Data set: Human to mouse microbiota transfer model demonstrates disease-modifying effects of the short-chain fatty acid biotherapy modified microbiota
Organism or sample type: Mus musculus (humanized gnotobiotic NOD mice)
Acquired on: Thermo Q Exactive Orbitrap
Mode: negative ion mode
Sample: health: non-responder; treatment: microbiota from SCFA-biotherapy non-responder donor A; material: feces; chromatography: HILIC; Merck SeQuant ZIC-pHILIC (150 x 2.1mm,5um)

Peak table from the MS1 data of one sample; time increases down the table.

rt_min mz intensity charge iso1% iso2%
12.72 281.088 6.6e5 - - -
12.72 359.096 4.5e5 - - -
12.72 297.121 4.3e5 - - -
12.72 304.123 4.3e5 - - -
12.72 488.308 4.0e5 - - -
12.72 286.188 3.5e5 - - -
12.72 199.028 3.1e5 - - -
12.72 130.051 3.0e5 - - -
12.72 274.070 2.3e5 - - -
12.73 154.062 1.0e6 - - -
12.73 215.033 4.8e5 - - -
12.73 220.029 3.5e5 - - -
12.73 379.124 3.0e5 - - -
12.73 321.066 2.8e5 - - -
12.73 268.924 2.5e5 - - -
12.73 85.029 2.3e5 - - -
12.75 337.114 1.6e6 - - -
12.75 294.904 1.0e6 - - -
12.75 284.076 7.4e5 - - -
12.75 145.984 5.4e5 - - -
12.75 272.922 4.0e5 - - -
12.75 296.101 3.3e5 - - -
12.75 298.105 3.2e5 - - -
12.75 300.008 2.5e5 - - -
12.76 191.056 1.5e6 - - -
12.76 194.043 1.4e6 - - -
12.76 273.109 9.5e5 - - -
12.76 373.126 5.4e5 - - -
12.76 207.040 3.8e5 - - -
12.76 225.050 3.5e5 - - -
12.76 152.083 3.4e5 - - -
12.76 267.097 3.1e5 - - -
12.76 385.162 3.0e5 - - -
12.76 345.166 3.0e5 - - -
12.76 218.103 2.9e5 - - -
12.76 357.142 2.6e5 - - -
12.78 295.067 3.1e5 - - -
12.78 396.129 2.3e5 - - -
12.79 299.089 7.1e5 - - -
12.79 391.136 6.7e5 - - -
12.79 221.013 2.6e5 - - -
12.79 274.040 2.3e5 - - -
12.81 206.950 2.3e6 - - -
12.81 347.111 1.1e6 - - -
12.81 167.013 8.8e5 - - -
12.81 156.078 3.2e5 - - -
12.81 448.144 3.1e5 - - -
12.81 191.075 2.4e5 - - -
12.82 221.067 2.2e6 1 8 -
12.82 405.071 1.1e6 - - -
12.82 193.072 9.0e5 - - -
12.82 231.099 7.4e5 - - -
12.82 196.073 7.3e5 - - -
12.82 302.088 7.2e5 - - -
12.82 449.131 7.2e5 - - -
12.82 122.025 7.0e5 - - -
12.82 275.090 6.1e5 - - -
12.82 334.896 6.1e5 - - -
12.82 232.094 3.8e5 - - -
12.82 312.914 3.6e5 - - -
12.82 184.098 3.5e5 - - -
12.82 161.057 3.4e5 - - -
12.82 144.030 2.7e5 - - -
12.84 118.051 4.4e5 - - -
12.84 218.055 2.9e5 - - -
12.84 306.058 2.3e5 - - -
12.85 190.072 2.0e6 - - -
12.85 136.033 5.4e5 - - -
12.85 311.077 4.1e5 - - -
12.85 180.958 2.8e5 - - -
12.85 261.109 2.6e5 - - -
12.87 315.204 8.5e5 - - -
12.87 162.077 7.0e5 - - -
12.87 263.097 4.9e5 - - -
12.87 246.061 3.6e5 - - -
12.87 344.098 2.4e5 - - -
12.88 217.046 2.0e6 - - -
12.88 126.905 6.3e5 - - -
12.88 387.225 3.7e5 - - -
12.88 319.115 3.4e5 - - -
12.88 186.088 2.5e5 - - -
12.90 288.122 8.8e5 - - -
12.90 271.082 7.3e5 - - -
12.90 328.102 4.9e5 - - -
12.90 370.062 2.3e5 - - -
12.91 129.019 1.5e6 - - -
12.91 284.045 9.8e5 - - -
12.91 348.081 7.6e5 - - -
12.91 224.067 4.0e5 - - -
12.91 255.062 3.5e5 - - -
12.91 221.046 2.7e5 - - -
12.93 99.045 3.3e5 - - -
12.93 342.118 3.3e5 - - -
12.94 167.021 5.9e5 - - -
12.94 273.121 2.8e5 - - -
12.94 358.114 2.4e5 - - -
12.94 276.055 2.3e5 - - -
12.96 220.119 1.5e6 1 15 -
12.96 203.067 1.3e6 - - -
12.96 158.119 1.2e6 - - -
12.96 468.173 5.0e5 - - -
12.96 289.069 3.6e5 - - -
12.96 241.035 2.4e5 - - -
12.97 239.056 1.3e6 1 10 -
12.97 267.072 1.2e6 - - -
12.97 322.053 7.8e5 - - -
12.97 185.012 4.9e5 - - -
12.97 307.098 4.1e5 - - -
12.97 283.046 2.8e5 - - -
12.97 139.038 2.7e5 - - -
12.99 152.996 1.2e6 - - -
12.99 183.028 4.1e5 - - -
12.99 167.997 3.4e5 - - -
12.99 346.114 2.6e5 - - -
12.99 545.171 2.4e5 - - -
13.00 202.049 2.1e6 - - -
13.00 343.031 8.7e5 1 18 -
13.00 242.041 7.3e5 - - -
13.00 318.110 3.0e5 - - -
13.00 400.867 2.9e5 - - -
13.02 362.183 1.2e6 1 23 -
13.02 113.036 9.2e5 - - -
13.02 239.077 7.0e5 - - -
13.02 222.915 5.0e5 - - -
13.02 328.134 2.8e5 - - -
13.02 241.072 2.8e5 - - -
13.02 187.023 2.6e5 - - -
13.02 739.496 2.3e5 - - -
13.03 226.011 3.4e5 - - -
13.03 201.088 3.4e5 - - -
13.03 165.055 2.7e5 - - -
13.03 365.013 2.7e5 - - -
13.05 145.062 6.7e5 - - -
13.05 275.109 5.5e5 - - -
13.05 450.126 3.2e5 - - -
13.07 144.067 9.1e5 - - -
13.07 242.067 8.9e5 - - -
13.07 190.094 7.6e5 - - -
13.07 204.051 4.5e5 - - -
13.07 132.067 3.5e5 - - -
13.07 308.013 2.9e5 - - -
13.07 212.076 2.7e5 - - -
13.08 318.068 3.6e5 - - -
13.08 327.156 2.5e5 - - -
13.10 300.072 3.6e5 - - -
13.10 223.023 2.8e5 - - -
13.10 384.165 2.2e5 - - -
13.11 258.109 1.1e6 - - -
13.11 296.087 9.3e5 - - -
13.11 211.028 3.2e5 - - -
13.11 230.115 3.0e5 - - -
13.11 282.110 2.6e5 - - -
13.13 159.066 4.6e5 - - -
13.13 140.966 3.9e5 - - -
13.13 311.100 3.5e5 - - -
13.13 452.141 3.0e5 - - -
13.13 280.092 2.8e5 - - -
13.13 327.070 2.4e5 - - -
13.13 276.072 2.3e5 - - -
13.14 180.981 1.7e6 - - -
13.14 201.040 1.5e6 - - -
13.14 202.083 5.0e5 - - -
13.14 274.093 3.1e5 - - -
13.14 279.135 2.7e5 - - -
13.14 362.109 2.6e5 - - -
13.16 182.997 7.0e5 - - -
13.16 279.073 2.8e5 - - -
13.17 403.103 5.1e5 - - -
13.17 359.075 5.1e5 - - -
13.17 234.062 3.4e5 - - -
13.17 297.084 2.3e5 - - -
13.19 210.044 1.2e6 - - -
13.19 411.058 4.8e5 - - -
13.20 207.051 7.1e5 - - -
13.20 360.129 2.3e5 - - -
13.22 295.104 1.3e6 - - -
13.22 209.045 8.2e5 - - -
13.22 164.039 7.0e5 - - -
13.22 256.060 3.8e5 - - -
13.22 377.109 3.3e5 - - -
13.22 352.125 2.8e5 - - -
13.22 253.083 2.5e5 - - -
13.23 428.143 1.1e6 - - -
13.23 244.046 9.6e5 - - -
13.25 202.072 1.5e6 - - -
13.25 272.173 9.1e5 - - -
13.25 165.055 3.3e5 - - -
13.25 331.081 2.8e5 - - -
13.25 307.067 2.2e5 - - -
13.26 173.093 5.7e5 - - -
13.26 713.473 3.7e5 - - -
13.26 329.087 2.7e5 - - -
13.26 489.145 2.3e5 - - -
13.28 285.109 5.2e5 - - -
13.28 229.083 4.0e5 - - -
13.29 232.083 1.4e6 - - -
13.29 221.012 6.1e5 - - -
13.29 256.094 5.8e5 - - -
13.29 489.303 4.3e5 - - -
13.29 340.114 3.0e5 - - -
13.29 87.008 2.5e5 - - -
13.31 343.103 6.4e5 - - -
13.31 429.147 3.0e5 - - -
13.31 378.167 2.6e5 - - -
13.32 174.077 1.1e6 - - -
13.32 335.123 5.5e5 - - -
13.32 170.997 3.1e5 - - -
13.32 281.067 2.4e5 - - -
13.32 165.029 2.3e5 - - -
13.32 201.124 2.3e5 - - -
13.35 156.943 9.9e5 - - -
13.35 448.108 8.2e5 - - -
13.35 115.004 5.9e5 - - -
13.35 344.098 2.7e5 - - -
13.35 419.146 2.5e5 - - -
13.35 399.151 2.3e5 - - -
13.37 334.078 1.8e6 1 17 -
13.37 244.167 1.5e6 - - -
13.37 330.081 6.8e5 - - -
13.37 250.038 2.4e5 - - -
13.37 192.088 2.2e5 - - -
13.38 324.102 5.9e5 - - -
13.38 224.022 3.0e5 - - -
13.40 257.114 2.1e6 - - -
13.40 345.080 6.6e5 - - -
13.41 318.131 1.9e6 1 14 -
13.41 309.102 6.1e5 - - -
13.41 405.048 4.6e5 - - -
13.41 137.987 4.5e5 - - -
13.41 87.009 3.1e5 - - -
13.41 264.055 2.9e5 - - -
13.43 224.056 2.3e6 1 15 -
13.43 364.049 6.6e5 - - -
13.43 235.046 4.9e5 - - -
13.43 324.131 3.7e5 - - -
13.43 222.070 2.6e5 - - -
13.45 189.077 3.9e5 - - -
13.46 238.072 1.3e6 - - -
13.46 194.082 3.1e5 - - -
13.46 321.168 2.3e5 - - -
13.48 440.255 1.3e6 - - -
13.48 418.147 1.1e6 - - -
13.48 279.096 3.4e5 - - -
13.48 205.083 3.2e5 - - -
13.48 366.046 3.1e5 - - -
13.48 345.142 3.0e5 - - -
13.49 487.305 1.2e6 - - -
13.49 304.104 1.2e6 - - -
13.49 197.046 5.5e5 - - -
13.49 377.121 3.8e5 - - -
13.49 373.209 2.8e5 - - -
13.49 368.043 2.7e5 - - -
13.51 163.025 6.4e5 - - -
13.51 351.039 3.7e5 - - -
13.51 94.030 3.2e5 - - -
13.52 226.083 8.0e5 - - -
13.52 297.107 5.6e5 - - -
13.52 331.199 3.3e5 - - -
13.54 306.107 3.9e5 - - -
13.54 255.018 2.3e5 - - -
13.55 187.061 1.2e6 1 11 -
13.55 362.133 8.6e5 1 23 -
13.55 274.056 4.7e5 - - -
13.55 304.066 3.5e5 - - -
13.55 151.027 2.3e5 - - -
13.57 284.125 2.4e6 1 14 -
13.57 355.150 4.8e5 - - -
13.57 195.008 4.2e5 - - -
13.57 356.158 3.5e5 - - -
13.57 431.167 3.2e5 - - -
13.57 310.115 2.3e5 - - -
13.58 212.057 1.4e6 - - -
13.58 264.109 6.8e5 - - -
13.58 191.067 4.2e5 - - -
13.60 243.062 7.2e5 - - -
13.60 375.140 4.8e5 - - -
13.60 252.063 4.7e5 - - -
13.61 302.136 2.0e6 - - -
13.61 205.035 1.4e6 - - -
13.61 273.146 7.6e5 - - -
13.61 414.141 4.2e5 - - -
13.61 217.018 2.7e5 - - -
13.61 324.117 2.6e5 - - -
13.63 363.167 1.5e6 1 20 -
13.63 102.056 8.3e5 - - -
13.63 359.194 3.5e5 - - -
13.64 303.061 1.3e6 - - -
13.64 441.259 4.1e5 - - -
13.66 358.209 3.1e5 - - -
13.66 358.056 2.7e5 - - -
13.67 238.083 5.1e5 - - -
13.67 415.173 2.9e5 - - -
13.67 303.139 2.7e5 - - -
13.67 301.188 2.6e5 - - -
13.69 301.105 1.3e6 1 18 -
13.69 281.126 8.4e5 1 20 -
13.69 264.072 3.5e5 - - -
13.69 662.101 2.9e5 - - -
13.69 162.077 2.9e5 - - -
13.69 212.067 2.5e5 - - -
13.69 228.037 2.4e5 - - -
13.70 166.062 1.6e6 1 8 -
13.70 346.056 1.1e6 1 11 -
13.70 241.131 6.6e5 - - -
13.70 253.119 4.9e5 - - -
13.70 335.057 4.1e5 - - -
13.70 154.018 3.8e5 - - -
13.72 122.072 2.2e6 - - -
13.72 272.089 1.1e6 1 12 -
13.72 160.062 6.0e5 - - -
13.72 148.062 3.2e5 - - -
13.73 188.044 7.7e5 - - -
13.73 296.077 7.4e5 1 27 -
13.73 286.106 6.6e5 - - -
13.75 219.087 3.7e5 - - -
13.76 197.013 4.1e5 - - -
13.78 409.135 6.8e5 - - -
13.81 239.115 5.9e5 - - -
13.83 373.161 3.9e5 - - -
13.83 299.041 3.6e5 - - -
13.83 225.040 2.7e5 - - -
13.84 152.035 4.2e5 - - -
13.84 206.067 3.0e5 - - -
13.86 242.078 2.4e5 - - -
13.89 231.098 8.7e5 - - -
13.89 276.049 3.1e5 - - -
13.89 327.117 2.8e5 - - -
13.90 280.104 1.6e6 1 13 -
13.90 270.110 1.5e6 1 13 -
13.90 124.040 9.1e5 - - -
13.90 190.072 5.4e5 - - -
13.90 418.194 3.5e5 - - -
13.90 274.081 2.8e5 - - -
13.92 415.179 8.2e5 - - -
13.92 218.078 3.0e5 - - -
13.92 176.045 2.9e5 - - -
13.92 292.091 2.6e5 - - -
13.95 258.061 1.7e6 1 12 -
13.95 181.072 8.2e5 - - -
13.96 155.065 3.7e5 - - -
13.98 222.078 3.6e5 - - -
13.98 230.013 2.6e5 - - -
13.99 224.068 4.5e5 - - -
14.01 341.135 5.9e5 1 37 -
14.01 371.158 4.8e5 - - -
14.01 336.168 4.3e5 - - -
14.01 343.125 2.6e5 - - -
14.02 248.114 4.3e5 - - -
14.04 176.056 1.0e6 - - -
14.06 414.199 1.1e6 - - -
14.07 210.077 4.3e5 - - -
14.07 308.162 3.8e5 - - -
14.07 388.185 3.6e5 - - -
14.09 222.098 1.1e6 - - -
14.09 333.028 1.0e6 1 14 -
14.09 325.115 2.8e5 - - -
14.10 366.141 2.3e5 - - -
14.12 343.150 3.5e5 - - -
14.13 245.067 9.2e5 - - -
14.13 126.530 4.9e5 - - -
14.13 202.036 4.9e5 - - -
14.13 190.051 4.6e5 - - -
14.13 146.061 4.0e5 - - -
14.13 375.154 2.6e5 - - -
14.15 251.023 2.7e5 - - -
14.16 404.131 5.6e5 - - -
14.18 202.083 3.7e5 - - -
14.18 335.146 3.3e5 - - -
14.19 261.109 5.6e5 - - -
14.19 295.130 3.5e5 - - -
14.19 158.046 3.4e5 - - -
14.21 281.126 1.4e6 1 12 -
14.21 288.121 1.1e6 1 16 -
14.21 207.992 9.9e5 - - -
14.21 331.150 2.8e5 - - -
14.22 294.083 9.3e5 - - -
14.22 174.077 4.3e5 - - -
14.22 157.014 4.2e5 - - -
14.22 295.092 2.9e5 - - -
14.24 311.123 5.3e5 - - -
14.24 407.166 2.3e5 - - -
14.25 269.114 9.7e5 - - -
14.25 203.056 5.2e5 - - -
14.28 293.099 1.1e6 1 12 -
14.28 319.115 4.9e5 - - -
14.28 98.967 4.4e5 - - -
14.28 245.043 3.0e5 - - -
14.28 275.054 2.5e5 - - -
14.28 342.167 2.3e5 - - -
14.30 392.194 6.1e5 - - -
14.30 209.067 3.9e5 - - -
14.30 267.135 2.9e5 - - -
14.30 146.061 2.3e5 - - -
14.30 170.045 2.3e5 - - -
14.32 237.124 4.9e5 - - -
14.32 262.039 3.1e5 - - -
14.32 187.072 2.6e5 - - -
14.33 449.130 4.7e5 - - -
14.35 96.970 1.1e6 - - -
14.35 218.010 5.0e5 - - -
